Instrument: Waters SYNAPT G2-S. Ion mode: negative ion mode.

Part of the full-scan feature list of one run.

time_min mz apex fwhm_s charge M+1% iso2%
2.80 201.0216 3.9e5 7 - - -
2.80 249.0078 2.5e5 15 - - -
2.80 466.0588 2.4e5 13 - - -
2.80 468.0683 1.1e5 21 - - -
2.80 227.0068 1.1e5 11 - - -
2.80 364.9368 5.8e4 9 - - -
2.80 317.1337 5.1e4 9 - - -
2.80 642.1213 4.9e4 13 - - -
2.80 185.0443 3.6e4 9 - - -
2.80 216.0388 3.0e4 13 - - -
2.84 231.0287 4.9e5 21 - - -
2.84 290.0321 3.9e5 9 - - -
2.84 305.0852 2.2e5 9 - - -
2.84 362.0990 1.9e5 9 - - -
2.84 651.8956 1.6e5 11 - - -
2.84 341.0853 1.2e5 17 - - -
2.84 336.0706 1.0e5 13 - - -
2.88 347.0892 5.5e5 13 1 21 -
2.88 433.9773 5.5e5 11 - - -
2.88 531.9456 5.4e5 13 1 24 -
2.88 515.9800 3.6e5 13 - - -
2.88 194.0448 3.5e5 11 - - -
2.88 195.0422 1.1e5 11 - - -
2.91 339.0692 1.3e5 19 - - -
2.91 319.0453 1.1e5 15 - - -
2.91 371.9873 7.9e4 12 - - -
2.91 274.9814 5.8e4 16 - - -
2.91 212.0025 5.6e4 14 - - -
2.91 314.1303 4.9e4 12 - - -
2.94 206.0480 4.6e5 6 - - -
2.94 318.0271 3.3e5 12 - - -
2.94 181.0495 3.0e5 10 1 16 -
2.94 277.0030 2.8e5 12 - - -
2.94 269.0320 2.2e5 8 - - -
2.94 215.0379 1.8e5 10 - - -
2.94 166.0257 1.2e5 8 - - -
2.94 309.0083 6.1e4 18 - - -
2.94 140.9999 4.4e4 8 - - -
2.98 493.0607 4.0e5 8 - - -
2.98 453.0609 2.7e5 15 - - -
2.98 298.0606 2.5e5 10 - - -
2.98 509.0407 1.8e5 12 - - -
2.98 290.0291 1.7e5 10 - - -
2.98 524.9936 1.3e5 12 - - -
3.01 368.9348 2.7e5 6 - - -
3.01 288.0214 1.1e5 16 - - -
3.01 312.9651 1.1e5 21 - - -
3.01 198.0765 8.0e4 14 - - -
3.01 652.0973 7.1e4 14 - - -
3.04 303.0702 5.6e5 8 - - -
3.04 595.1010 8.0e4 19 - - -
3.04 156.0656 4.9e4 8 - - -
3.08 352.1001 4.5e5 9 - - -
3.08 313.0886 3.8e5 10 - - -
3.08 488.0404 3.3e5 15 - - -
3.08 503.0296 2.6e5 8 - - -
3.08 271.1255 2.0e5 13 - - -
3.08 407.0198 1.6e5 16 - - -
3.08 193.0595 1.5e5 10 - - -
3.11 308.9330 2.6e5 7 - - -
3.11 419.0556 1.0e5 17 - - -
3.11 108.0209 6.0e4 9 - - -
3.15 401.1185 5.4e5 9 - - -
3.15 227.9955 5.0e5 9 - - -
3.15 248.8469 1.8e5 34 - - -
3.15 232.8795 1.2e5 25 - - -
3.15 240.0374 9.1e4 13 - - -
3.15 263.0730 5.5e4 13 - - -
3.15 152.8947 5.0e4 29 - - -
3.19 444.0707 4.1e5 11 - - -
3.19 371.0955 3.6e5 11 - - -
3.23 216.0864 1.6e5 21 - - -
3.23 274.0034 1.5e5 17 - - -
3.23 149.0252 7.6e4 13 - - -
3.23 407.0474 6.0e4 11 - - -
3.23 193.0330 3.5e4 17 - - -
3.26 327.0692 4.0e5 12 - - -
3.26 197.0804 3.1e5 6 - - -
3.26 368.9339 2.1e5 13 - - -
3.26 182.0561 1.6e5 6 - - -
3.26 117.0549 8.1e4 8 - - -
3.26 218.8919 7.9e4 31 - - -
3.26 192.0677 7.0e4 19 - - -
3.26 122.0362 5.9e4 12 - - -
3.26 121.0285 3.5e4 8 - - -
3.29 288.0165 3.5e5 17 - - -
3.29 305.0819 2.2e5 21 - - -
3.29 384.9052 1.5e5 25 - - -
3.29 220.0259 6.8e4 12 - - -
3.29 259.8331 3.3e4 13 - - -
3.33 285.0186 2.4e5 6 - - -
3.33 263.0201 2.0e5 23 - - -
3.33 196.8846 5.2e4 19 - - -
3.33 195.0525 3.6e4 19 - - -
3.36 175.0075 5.7e5 8 - - -
3.36 192.9627 2.6e5 8 - - -
3.36 348.0896 1.1e5 19 - - -
3.36 189.0239 9.3e4 10 - - -
3.36 524.0720 8.9e4 12 - - -
3.36 471.0922 7.8e4 21 - - -
